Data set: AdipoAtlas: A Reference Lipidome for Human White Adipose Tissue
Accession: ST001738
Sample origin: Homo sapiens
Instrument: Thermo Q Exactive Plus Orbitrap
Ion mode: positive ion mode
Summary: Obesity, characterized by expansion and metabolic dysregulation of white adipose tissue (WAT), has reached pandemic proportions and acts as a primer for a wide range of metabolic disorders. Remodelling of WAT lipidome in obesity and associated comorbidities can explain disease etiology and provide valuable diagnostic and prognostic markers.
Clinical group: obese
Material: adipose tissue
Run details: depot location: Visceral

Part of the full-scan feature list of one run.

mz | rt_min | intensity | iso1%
759.609 | 6.71 | 7.4e5 | -
778.074 | 6.71 | 5.9e5 | 80
757.625 | 6.71 | 3.7e5 | -
766.536 | 6.71 | 3.5e5 | -
396.786 | 6.71 | 2.9e5 | -
398.762 | 6.72 | 1.2e6 | -
780.085 | 6.72 | 3.6e5 | -
774.638 | 6.73 | 1.5e6 | 58
751.600 | 6.73 | 2.2e5 | -
704.558 | 6.74 | 6.2e5 | 53
767.541 | 6.74 | 5.6e5 | 72
396.284 | 6.74 | 5.5e5 | -
753.578 | 6.74 | 5.3e5 | 62
857.598 | 6.74 | 3.4e5 | -
563.069 | 6.74 | 3.3e5 | -
1158.365 | 6.74 | 3.2e5 | 95
188.401 | 6.74 | 2.6e5 | -
489.816 | 6.74 | 2.3e5 | -
184.073 | 6.75 | 2.4e6 | -
768.552 | 6.75 | 2.1e6 | 50
752.520 | 6.75 | 1.3e6 | 46
770.509 | 6.75 | 1.2e6 | 44
712.525 | 6.75 | 6.1e5 | 31
765.543 | 6.75 | 5.5e5 | 112
767.051 | 6.75 | 4.5e5 | -
774.587 | 6.75 | 4.3e5 | -
778.045 | 6.75 | 3.6e5 | -
1145.357 | 6.75 | 3.4e5 | -
183.136 | 6.75 | 3.2e5 | -
1148.339 | 6.75 | 3.2e5 | 127
1137.347 | 6.75 | 2.9e5 | -
753.568 | 6.75 | 2.8e5 | 118
766.572 | 6.76 | 2.1e6 | 60
758.062 | 6.76 | 7.6e5 | -
763.492 | 6.76 | 4.1e5 | -
766.073 | 6.76 | 2.8e5 | -
765.066 | 6.76 | 2.7e5 | 64
836.539 | 6.76 | 6.4e5 | -
237.075 | 6.76 | 2.3e5 | -
545.026 | 6.76 | 1.9e5 | -
385.754 | 6.77 | 7.4e5 | 36
769.052 | 6.77 | 6.9e5 | -
214.084 | 6.77 | 5.7e5 | -
732.527 | 6.77 | 4.4e5 | -
1136.842 | 6.77 | 3.7e5 | -
1123.834 | 6.77 | 2.8e5 | 112
754.045 | 6.77 | 2.1e5 | -
159.970 | 6.78 | 1.9e6 | -
386.762 | 6.78 | 7.2e5 | 54
757.054 | 6.78 | 5.8e5 | -
759.069 | 6.78 | 5.6e5 | -
756.045 | 6.78 | 4.5e5 | -
744.046 | 6.78 | 3.5e5 | -
1122.828 | 6.78 | 1.9e5 | -
718.539 | 6.79 | 2.4e6 | 42
158.154 | 6.79 | 6.8e5 | -
740.521 | 6.79 | 3.6e5 | -
183.640 | 6.79 | 3.6e5 | -
766.551 | 6.79 | 3.5e5 | -
1135.331 | 6.79 | 2.8e5 | 113
837.543 | 6.79 | 2.7e5 | -
452.278 | 6.79 | 2.2e5 | -
742.536 | 6.80 | 1.9e6 | 39
748.623 | 6.80 | 1.5e6 | 69
772.526 | 6.80 | 1.3e6 | 39
838.555 | 6.80 | 1.0e6 | 30
726.505 | 6.80 | 5.9e5 | 47
746.062 | 6.80 | 5.6e5 | -
745.054 | 6.80 | 5.5e5 | -
800.580 | 6.80 | 3.1e5 | -
407.275 | 6.80 | 2.3e5 | -
758.512 | 6.80 | 2.3e5 | -
763.067 | 6.80 | 2.1e5 | -
498.782 | 6.80 | 2.1e5 | -
814.560 | 6.80 | 2.0e5 | -
1136.340 | 6.81 | 2.7e5 | -
753.036 | 6.81 | 2.7e5 | 98
214.096 | 6.82 | 4.3e5 | -
214.085 | 6.82 | 4.3e5 | -
808.021 | 6.82 | 3.7e5 | -
832.537 | 6.82 | 3.5e5 | -
741.527 | 6.82 | 2.6e5 | -
723.601 | 6.82 | 2.2e5 | -
323.182 | 6.83 | 2.0e5 | -
531.326 | 6.83 | 3.2e5 | 68
743.037 | 6.83 | 2.8e5 | -
180.979 | 6.84 | 2.1e6 | -
744.495 | 6.84 | 4.9e5 | 38
810.523 | 6.84 | 3.3e5 | -
497.307 | 6.84 | 2.4e5 | -
714.505 | 6.84 | 2.3e5 | -
430.229 | 6.84 | 1.9e5 | -
692.523 | 6.85 | 1.1e6 | 42
158.973 | 6.85 | 8.5e5 | -
706.574 | 6.85 | 6.0e5 | 48
291.075 | 6.85 | 4.5e5 | -
807.519 | 6.85 | 4.5e5 | 47
372.746 | 6.85 | 3.1e5 | 37
182.118 | 6.85 | 2.3e5 | -
802.596 | 6.85 | 2.2e5 | -
291.084 | 6.87 | 6.8e5 | -
235.118 | 6.88 | 2.3e5 | -
297.092 | 6.89 | 2.2e6 | 14
692.559 | 6.89 | 1.8e6 | 38
298.186 | 6.89 | 9.3e5 | 13
774.565 | 6.89 | 5.8e5 | 46
313.066 | 6.89 | 4.8e5 | -
544.358 | 6.89 | 4.0e5 | -
379.095 | 6.89 | 2.8e5 | -
678.507 | 6.89 | 2.3e6 | 38
199.039 | 6.89 | 1.7e6 | -
344.985 | 6.89 | 8.0e5 | 11
700.489 | 6.89 | 4.4e5 | 44
714.541 | 6.89 | 4.1e5 | 46
772.549 | 6.89 | 3.2e5 | -
776.580 | 6.89 | 3.2e5 | 44
796.547 | 6.89 | 2.5e5 | 45
676.492 | 6.89 | 2.0e5 | 38
164.967 | 6.90 | 2.9e5 | -
280.955 | 6.92 | 1.1e6 | -
200.947 | 6.92 | 2.2e5 | -
156.042 | 6.93 | 5.3e5 | -
362.958 | 6.93 | 4.8e5 | -
426.988 | 6.93 | 2.7e5 | -
214.085 | 6.94 | 5.1e5 | -
487.299 | 6.94 | 1.9e5 | 49
262.982 | 6.95 | 1.8e6 | 7
496.304 | 6.95 | 1.1e6 | 42
199.999 | 6.95 | 1.0e6 | -
211.013 | 6.97 | 1.1e6 | 5
239.978 | 6.97 | 2.6e5 | -
650.476 | 6.98 | 2.4e5 | -
518.318 | 6.99 | 1.5e6 | -
282.950 | 6.99 | 4.2e5 | -
161.968 | 6.99 | 3.8e5 | -
247.004 | 6.99 | 3.4e5 | -
159.970 | 7.00 | 2.3e6 | -
175.985 | 7.00 | 1.7e6 | 6
176.023 | 7.00 | 6.6e5 | -
217.050 | 7.00 | 3.9e5 | -
785.506 | 7.00 | 3.3e5 | 95
157.084 | 7.00 | 2.3e5 | -
520.796 | 7.01 | 2.2e5 | -
245.079 | 7.01 | 2.2e5 | -
193.986 | 7.02 | 3.8e5 | -
179.036 | 7.05 | 4.8e5 | -
198.951 | 7.07 | 4.4e5 | -
232.120 | 7.07 | 4.0e5 | -
201.072 | 7.08 | 2.3e5 | -
790.560 | 7.11 | 3.3e5 | 60
158.973 | 7.12 | 9.1e5 | -
829.532 | 7.13 | 2.7e5 | -
173.079 | 7.15 | 2.2e5 | -
511.328 | 7.15 | 3.6e5 | 60
153.114 | 7.15 | 2.2e5 | -
198.989 | 7.16 | 7.2e5 | -
559.033 | 7.16 | 4.6e5 | 74
222.005 | 7.18 | 1.2e6 | 7
183.062 | 7.18 | 6.5e5 | 15
160.037 | 7.18 | 2.3e5 | -
542.809 | 7.20 | 2.1e5 | -
297.991 | 7.21 | 2.4e5 | -
166.084 | 7.22 | 6.4e5 | -
182.058 | 7.22 | 2.0e5 | -
153.064 | 7.23 | 1.9e5 | -
540.331 | 7.27 | 1.9e6 | -
202.994 | 7.27 | 6.2e5 | -
553.339 | 7.27 | 1.9e5 | 81
211.013 | 7.27 | 1.0e6 | -
184.145 | 7.28 | 6.4e5 | -
341.119 | 7.32 | 1.5e6 | 15
335.111 | 7.32 | 7.6e5 | 13
202.994 | 7.32 | 5.2e5 | -
357.093 | 7.32 | 2.1e5 | -
180.979 | 7.33 | 2.4e6 | 6
335.102 | 7.33 | 2.2e5 | -
342.213 | 7.34 | 1.3e6 | 17
186.996 | 7.34 | 1.2e6 | -
518.820 | 7.34 | 7.5e5 | 35
158.973 | 7.35 | 8.1e5 | -
177.055 | 7.36 | 5.7e5 | -
170.129 | 7.36 | 4.4e5 | -
544.692 | 7.36 | 2.8e5 | -
189.074 | 7.37 | 2.7e5 | -
166.052 | 7.37 | 2.6e5 | -
233.915 | 7.38 | 3.0e5 | -
158.973 | 7.39 | 8.4e5 | 6
158.154 | 7.39 | 7.9e5 | -
235.913 | 7.39 | 2.6e5 | -
807.519 | 7.40 | 3.0e5 | -
162.969 | 7.40 | 5.2e5 | -
544.358 | 7.40 | 2.6e5 | -
541.334 | 7.41 | 3.7e5 | -
153.114 | 7.41 | 2.9e5 | -
163.098 | 7.41 | 2.0e5 | -
427.328 | 7.44 | 3.6e5 | 69
315.964 | 7.44 | 2.2e5 | -
180.979 | 7.45 | 2.1e6 | 6
165.051 | 7.45 | 2.0e6 | -
540.833 | 7.45 | 1.0e6 | -
